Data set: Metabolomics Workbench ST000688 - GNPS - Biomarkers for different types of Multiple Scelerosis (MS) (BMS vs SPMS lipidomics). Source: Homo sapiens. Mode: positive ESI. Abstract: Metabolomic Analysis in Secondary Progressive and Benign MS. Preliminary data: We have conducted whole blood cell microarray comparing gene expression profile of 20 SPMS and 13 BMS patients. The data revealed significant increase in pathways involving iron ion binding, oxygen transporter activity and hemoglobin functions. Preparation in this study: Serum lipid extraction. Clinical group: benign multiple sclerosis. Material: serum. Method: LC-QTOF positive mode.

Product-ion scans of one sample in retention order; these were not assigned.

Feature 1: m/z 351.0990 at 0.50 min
TOP (over 60%) | 351.099
MID (5 to 25%) | 268.998; 186.996; 104.992; 291.074
LOW (up to 5%) | 333.174; 269.115; 269.092; 268.832; 334.303; 197.077; 291.204; 94.929; 183.899; 165.090; 315.198; 269.132; 211.070; 147.078

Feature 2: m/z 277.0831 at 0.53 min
TOP (over 60%) | 277.082
MID (5 to 25%) | 157.048; 112.896; 203.089
LOW (up to 5%) | 157.015; 98.974; 228.126; 96.927; 115.041; 216.947; 143.162; 199.038; 175.033; 149.133; 119.084; 94.927; 131.082; 69.070; 68.998; 231.134; 231.082

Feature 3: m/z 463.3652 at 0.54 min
TOP (over 60%) | 463.362; 88.113
MID (5 to 25%) | 376.257

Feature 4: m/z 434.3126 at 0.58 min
TOP (over 60%) | 434.312
MID (5 to 25%) | 59.063; 417.217; 119.085
LOW (up to 5%) | 120.088; 376.259; 135.080; 389.185; 136.082; 374.247; 121.092; 283.142; 282.138; 399.211; 388.187; 416.217; 59.091; 398.303

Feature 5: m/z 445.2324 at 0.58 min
TOP (over 60%) | 445.233
HIGH (25 to 60%) | 59.063
MID (5 to 25%) | 271.204; 253.193
LOW (up to 5%) | 194.115; 159.115; 253.207; 224.108; 134.097; 427.343

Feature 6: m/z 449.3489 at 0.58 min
TOP (over 60%) | 449.348
MID (5 to 25%) | 74.098; 376.259
LOW (up to 5%) | 393.091; 432.209; 133.064; 297.130; 134.068; 293.188; 298.135; 413.302

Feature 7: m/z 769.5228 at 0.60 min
TOP (over 60%) | 376.259; 377.263; 394.289
HIGH (25 to 60%) | 393.285
MID (5 to 25%) | 752.513

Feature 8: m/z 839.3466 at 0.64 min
TOP (over 60%) | 453.166
MID (5 to 25%) | 425.137; 464.366; 463.363; 839.345

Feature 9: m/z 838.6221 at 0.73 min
TOP (over 60%) | 453.166
MID (5 to 25%) | 425.147; 463.363
LOW (up to 5%) | 838.615

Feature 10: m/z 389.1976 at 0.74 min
TOP (over 60%) | 389.199; 333.135
MID (5 to 25%) | 332.133; 175.015; 177.019; 176.018; 277.071
LOW (up to 5%) | 233.081; 276.068; 231.075; 232.081; 331.130

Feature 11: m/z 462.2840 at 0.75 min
TOP (over 60%) | 417.220; 119.085
HIGH (25 to 60%) | 120.089; 135.082
MID (5 to 25%) | 387.189; 76.077; 413.274; 402.271; 74.102; 297.125; 445.327; 429.090; 283.137; 88.113; 341.023; 121.093; 444.320; 429.195; 416.211; 398.202; 282.144; 88.081; 331.128
LOW (up to 5%) | 161.133; 137.091; 133.065; 91.054; 74.096; 107.089; 149.132

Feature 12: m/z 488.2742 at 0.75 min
TOP (over 60%) | 102.128
MID (5 to 25%) | 387.194; 331.130; 74.098
LOW (up to 5%) | 100.113; 102.093; 389.196; 415.210; 175.014; 60.083; 388.199

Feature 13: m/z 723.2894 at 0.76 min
TOP (over 60%) | 337.104
HIGH (25 to 60%) | 723.290
MID (5 to 25%) | 409.175
LOW (up to 5%) | 337.235; 337.194; 437.192

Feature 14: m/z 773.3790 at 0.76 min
TOP (over 60%) | 387.193; 398.242
HIGH (25 to 60%) | 773.381; 331.130
LOW (up to 5%) | 175.015; 409.179

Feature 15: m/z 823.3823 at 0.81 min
TOP (over 60%) | 437.192
HIGH (25 to 60%) | 823.377
MID (5 to 25%) | 409.173

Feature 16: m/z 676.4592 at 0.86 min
TOP (over 60%) | 290.269
MID (5 to 25%) | 676.457; 616.177
LOW (up to 5%) | 398.242; 242.245

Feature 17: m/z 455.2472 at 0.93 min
TOP (over 60%) | 59.062; 395.275
HIGH (25 to 60%) | 395.065; 437.362; 437.339; 399.160; 373.118; 334.945; 233.112; 353.197; 438.333; 395.108; 119.084; 334.924; 395.144; 453.706
MID (5 to 25%) | 437.244; 420.330; 419.346; 411.282; 410.269; 402.304; 401.342; 367.135; 367.254; 227.179; 384.297; 318.238; 311.188; 88.112; 185.097

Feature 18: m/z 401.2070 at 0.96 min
TOP (over 60%) | 401.206; 59.062; 88.113; 341.097
HIGH (25 to 60%) | 89.115; 88.077
MID (5 to 25%) | 243.121; 340.964; 240.135; 133.027; 187.058; 153.091; 258.146
LOW (up to 5%) | 89.082; 383.287; 383.326

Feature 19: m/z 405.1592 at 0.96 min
TOP (over 60%) | 349.096
HIGH (25 to 60%) | 405.158; 388.196; 293.033
MID (5 to 25%) | 332.132; 175.015; 331.129
LOW (up to 5%) | 369.314; 83.050; 318.951; 292.144; 289.252; 176.016; 231.077; 57.072; 227.044; 388.220; 268.130

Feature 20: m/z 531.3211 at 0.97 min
TOP (over 60%) | 531.318
MID (5 to 25%) | 59.062
LOW (up to 5%) | 289.176; 387.204; 307.185; 471.195; 331.133; 513.356; 409.173; 361.222

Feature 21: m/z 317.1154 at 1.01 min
TOP (over 60%) | 317.115
HIGH (25 to 60%) | 256.963; 282.251
MID (5 to 25%) | 300.259; 274.973; 264.243; 98.975; 299.249; 71.050; 257.139; 250.185; 246.228
LOW (up to 5%) | 214.958; 212.236; 196.947; 173.131; 299.195; 254.221; 124.116; 271.209; 95.084; 81.070; 69.080; 155.147; 111.120; 98.985; 96.087; 86.031; 300.226; 57.075

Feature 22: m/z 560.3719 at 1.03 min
TOP (over 60%) | 560.373
MID (5 to 25%) | 88.112; 387.192
LOW (up to 5%) | 331.138; 396.943; 473.270; 175.010; 413.292; 397.288; 185.079; 230.248; 179.103; 124.996

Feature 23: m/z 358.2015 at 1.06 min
TOP (over 60%) | 358.201; 341.093
HIGH (25 to 60%) | 313.142; 149.023; 256.965
MID (5 to 25%) | 91.055; 205.085; 274.974; 309.208; 247.050; 98.978; 341.267; 165.068; 152.062; 263.238; 196.934
LOW (up to 5%) | 291.234; 281.245; 341.223; 88.110; 305.247; 239.070; 298.126; 229.040; 251.049; 228.090; 309.242; 167.087; 59.063; 115.038

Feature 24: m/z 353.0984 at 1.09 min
TOP (over 60%) | 353.099
MID (5 to 25%) | 265.106; 293.242; 74.097; 321.233; 271.163; 293.173; 275.264
LOW (up to 5%) | 317.246; 270.112; 121.099; 55.059; 336.285; 293.026; 127.084; 95.087; 279.104; 125.094

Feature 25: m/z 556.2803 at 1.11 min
TOP (over 60%) | 556.281
HIGH (25 to 60%) | 497.210
LOW (up to 5%) | 104.107; 496.299; 496.955; 503.394; 521.418; 317.187; 88.110; 539.429; 133.086; 496.202; 467.395; 244.264

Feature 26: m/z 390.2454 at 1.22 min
TOP (over 60%) | 390.245
MID (5 to 25%) | 306.180
LOW (up to 5%) | 214.127; 88.076; 354.331; 373.106; 349.059; 70.069; 171.100; 215.172; 230.155; 373.255; 88.114; 132.049; 223.106; 222.123; 355.287

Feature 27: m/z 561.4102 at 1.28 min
TOP (over 60%) | 561.412
MID (5 to 25%) | 502.227; 451.163
LOW (up to 5%) | 395.100; 543.402; 104.106; 337.235; 501.217; 339.036; 339.252; 559.490; 165.027; 531.803; 501.288; 126.088; 545.349; 458.218; 449.747; 86.098; 105.111; 559.595; 525.396; 501.263; 164.951; 398.288

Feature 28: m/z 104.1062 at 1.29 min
TOP (over 60%) | 104.107
HIGH (25 to 60%) | 60.082; 58.068
LOW (up to 5%) | 59.074; 59.083; 60.048

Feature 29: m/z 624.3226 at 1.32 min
TOP (over 60%) | 542.320; 624.321
HIGH (25 to 60%) | 483.247; 461.202; 104.107
MID (5 to 25%) | 564.303; 566.324; 507.250; 503.188
LOW (up to 5%) | 105.110; 564.239; 146.981; 262.082

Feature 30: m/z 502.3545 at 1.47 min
TOP (over 60%) | 502.347
HIGH (25 to 60%) | 361.274; 484.283
MID (5 to 25%) | 443.276; 485.348; 313.273; 330.280
LOW (up to 5%) | 359.208; 319.284; 441.240; 269.225; 459.237; 287.234; 165.090; 291.230; 133.098; 133.085; 198.050; 203.177; 62.060; 484.358; 209.116; 121.100; 500.682; 247.203; 147.118; 216.063; 185.131; 121.063; 177.111; 131.083; 145.101; 131.008

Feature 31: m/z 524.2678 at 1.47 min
TOP (over 60%) | 524.274; 481.234
MID (5 to 25%) | 463.227; 313.273; 506.340; 401.263; 146.980
LOW (up to 5%) | 184.073; 421.232; 346.289; 195.000; 401.271; 506.431; 361.272; 506.421; 488.406; 104.107; 186.076; 489.400; 120.967; 481.265; 186.087; 185.077

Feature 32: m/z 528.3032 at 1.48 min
TOP (over 60%) | 387.290
HIGH (25 to 60%) | 510.298
MID (5 to 25%) | 469.281; 493.389
LOW (up to 5%) | 313.262; 356.305; 510.420; 119.087; 59.063; 173.132; 135.117; 117.068; 216.064; 93.069; 157.098; 133.100; 104.106; 109.101; 91.053

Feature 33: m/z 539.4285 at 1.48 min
TOP (over 60%) | 521.423; 539.432
HIGH (25 to 60%) | 503.409
MID (5 to 25%) | 391.359; 522.426; 485.402; 504.412; 467.388; 343.264; 502.332; 379.285; 223.168; 104.107
LOW (up to 5%) | 371.292; 393.375; 405.371; 455.191; 245.226; 345.280; 361.274; 457.405; 319.203; 177.160; 375.364; 479.191; 111.044; 479.166; 184.072; 503.329; 239.168; 263.234; 486.399; 479.302; 147.116; 163.148; 135.118

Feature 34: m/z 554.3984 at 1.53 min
TOP (over 60%) | 496.340
HIGH (25 to 60%) | 184.072
MID (5 to 25%) | 554.390
LOW (up to 5%) | 478.331

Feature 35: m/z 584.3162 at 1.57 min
TOP (over 60%) | 584.309
MID (5 to 25%) | 525.236; 421.230; 497.344; 104.107; 524.326
LOW (up to 5%) | 496.337; 184.072; 549.452; 518.321; 502.349; 567.448; 566.386; 371.227; 531.445; 185.078; 86.096; 459.246; 521.419; 479.333; 539.433; 443.275

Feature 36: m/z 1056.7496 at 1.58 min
TOP (over 60%) | 518.322
HIGH (25 to 60%) | 1056.748
MID (5 to 25%) | 459.248
LOW (up to 5%) | 1013.652; 1014.661

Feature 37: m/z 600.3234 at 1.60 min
TOP (over 60%) | 518.322
HIGH (25 to 60%) | 600.324; 104.107; 459.249; 437.204
MID (5 to 25%) | 415.253; 105.110; 540.304
LOW (up to 5%) | 133.085; 583.444; 313.272; 177.112; 146.982

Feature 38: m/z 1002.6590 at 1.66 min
TOP (over 60%) | 1002.661
MID (5 to 25%) | 991.677; 496.341
LOW (up to 5%) | 992.680; 518.324; 478.330; 754.995; 755.494; 510.357; 184.072; 104.107; 999.423; 497.345; 910.543; 999.950; 459.250

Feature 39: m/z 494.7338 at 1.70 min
TOP (over 60%) | 184.072
HIGH (25 to 60%) | 477.393; 375.184; 478.328; 441.371; 435.184
MID (5 to 25%) | 450.202; 449.195; 431.189; 104.108; 416.354; 459.377; 473.272; 476.389; 374.937; 458.374; 432.192; 183.041; 229.003; 463.767; 417.329
LOW (up to 5%) | 361.289; 359.335; 210.967; 477.365; 459.398; 216.950; 136.931; 188.128; 331.336; 124.998; 121.102; 476.821; 467.206; 464.264; 453.203

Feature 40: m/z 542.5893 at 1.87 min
TOP (over 60%) | 483.249
MID (5 to 25%) | 524.440; 483.201; 104.108; 337.270; 387.191; 146.979; 506.425; 488.420; 540.595; 282.247; 507.438; 484.255; 459.207; 359.262; 452.404
LOW (up to 5%) | 525.420; 184.071; 507.403; 503.234; 489.433; 487.161; 482.178; 100.112; 317.264; 540.556; 105.109; 331.129; 327.288
